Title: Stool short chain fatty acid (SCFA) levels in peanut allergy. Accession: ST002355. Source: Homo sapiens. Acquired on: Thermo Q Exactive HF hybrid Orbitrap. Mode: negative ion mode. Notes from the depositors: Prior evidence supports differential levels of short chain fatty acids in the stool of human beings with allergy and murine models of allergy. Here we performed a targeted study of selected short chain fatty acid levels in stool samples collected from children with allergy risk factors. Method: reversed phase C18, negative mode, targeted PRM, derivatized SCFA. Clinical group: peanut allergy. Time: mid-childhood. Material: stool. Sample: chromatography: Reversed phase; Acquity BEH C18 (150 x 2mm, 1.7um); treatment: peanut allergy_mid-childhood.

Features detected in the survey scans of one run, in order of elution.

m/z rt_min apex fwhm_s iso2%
218.9695 10.81 6.5e3 4 -
381.1354 10.81 2.0e4 9 -
327.1438 10.81 1.9e4 7 -
377.1399 10.81 7.9e3 11 -
360.8575 10.81 7.0e3 8 -
325.9005 10.81 6.6e3 3 -
369.9051 10.82 7.0e3 3 -
461.1226 10.82 9.3e3 3 -
385.9385 10.82 7.8e3 3 -
426.8477 10.82 7.6e3 5 -
259.1911 10.83 7.8e3 2 -
274.8853 10.83 7.7e3 37 -
343.0791 10.83 1.5e4 2 -
237.9443 10.83 9.7e3 4 -
175.8863 10.83 6.5e3 3 -
190.9463 10.84 2.1e4 5 -
299.0627 10.84 1.7e4 2 -
266.9474 10.84 1.3e4 3 -
168.8352 10.84 7.6e3 7 -
394.1383 10.84 7.1e3 5 -
439.1642 10.84 7.0e3 7 -
219.8447 10.84 7.0e3 8 -
162.9113 10.84 6.1e3 14 -
272.0441 10.84 1.6e4 3 -
323.9928 10.84 9.2e3 2 -
194.9050 10.84 8.5e3 3 -
174.0010 10.84 8.1e3 9 -
445.1129 10.84 8.0e3 15 -
309.8562 10.84 7.4e3 7 -
449.1496 10.84 6.7e3 1 -
252.8828 10.84 6.1e3 2 -
430.8599 10.85 8.0e3 13 -
224.8823 10.85 7.7e3 6 -
360.8575 10.85 6.5e3 5 -
255.1208 10.85 9.4e3 4 -
229.1803 10.85 7.4e3 4 -
223.9013 10.85 7.0e3 4 -
259.8159 10.85 6.5e3 2 -
351.1234 10.86 1.6e4 3 -
239.1283 10.86 8.4e3 9 -
269.1391 10.86 6.4e3 10 -
305.1181 10.86 1.7e4 2 -
445.1428 10.86 8.7e3 10 -
187.8726 10.86 7.7e3 3 -
325.9004 10.86 7.0e3 4 -
271.1911 10.86 1.8e4 4 -
185.0809 10.86 6.7e3 12 -
422.1831 10.87 2.8e4 3 -
291.1059 10.87 8.0e3 4 -
356.1614 10.87 7.9e3 9 -
257.1754 10.87 9.9e3 8 -
385.8795 10.88 8.2e3 3 -
408.1539 10.88 7.2e3 3 -
404.8427 10.88 7.5e3 2 -
213.1488 10.88 6.3e3 3 -
305.9172 10.89 7.1e3 6 -
382.8608 10.89 6.2e3 3 -
200.1284 10.89 6.1e3 5 -
170.9406 10.89 9.0e3 8 -
398.8860 10.89 8.7e3 19 -
336.8556 10.89 8.5e3 26 -
218.9336 10.89 7.6e3 11 -
359.1496 10.89 6.9e3 2 -
385.1687 10.90 2.8e4 6 -
482.2040 10.90 9.6e3 3 -
367.9060 10.90 6.6e3 3 -
253.9546 10.90 9.5e3 7 -
219.8447 10.90 8.3e3 5 -
252.8826 10.91 7.5e3 2 -
481.1451 10.91 1.8e4 3 -
475.1283 10.91 7.5e3 2 -
357.3787 10.91 6.5e3 4 -
333.1293 10.91 1.5e4 2 -
343.1390 10.91 8.6e3 6 -
193.9312 10.91 7.5e3 3 -
351.1843 10.92 7.0e3 2 -
386.1721 10.92 6.7e3 4 -
173.0444 10.92 6.1e3 2 -
187.9408 10.93 7.1e3 4 -
283.1369 10.93 6.2e3 2 -
427.8579 10.93 6.6e3 3 -
151.0388 10.93 6.5e3 3 -
320.8702 10.93 6.2e3 2 -
199.0967 10.94 8.1e3 17 -
274.8854 10.94 7.5e3 2 -
444.8904 10.94 6.7e3 7 -
159.1015 10.94 6.5e3 10 -
255.1597 10.94 1.6e4 4 -
328.1916 10.94 6.9e3 3 -
259.8158 10.94 6.6e3 2 -
209.9206 10.94 6.2e3 2 -
269.1544 10.95 8.5e3 3 -
361.0630 10.95 8.7e3 3 -
201.0759 10.95 6.2e3 3 -
370.1406 10.96 6.1e3 2 -
269.1756 10.96 6.3e3 3 -
242.0332 10.97 1.7e4 3 -
355.1393 10.97 8.1e3 2 -
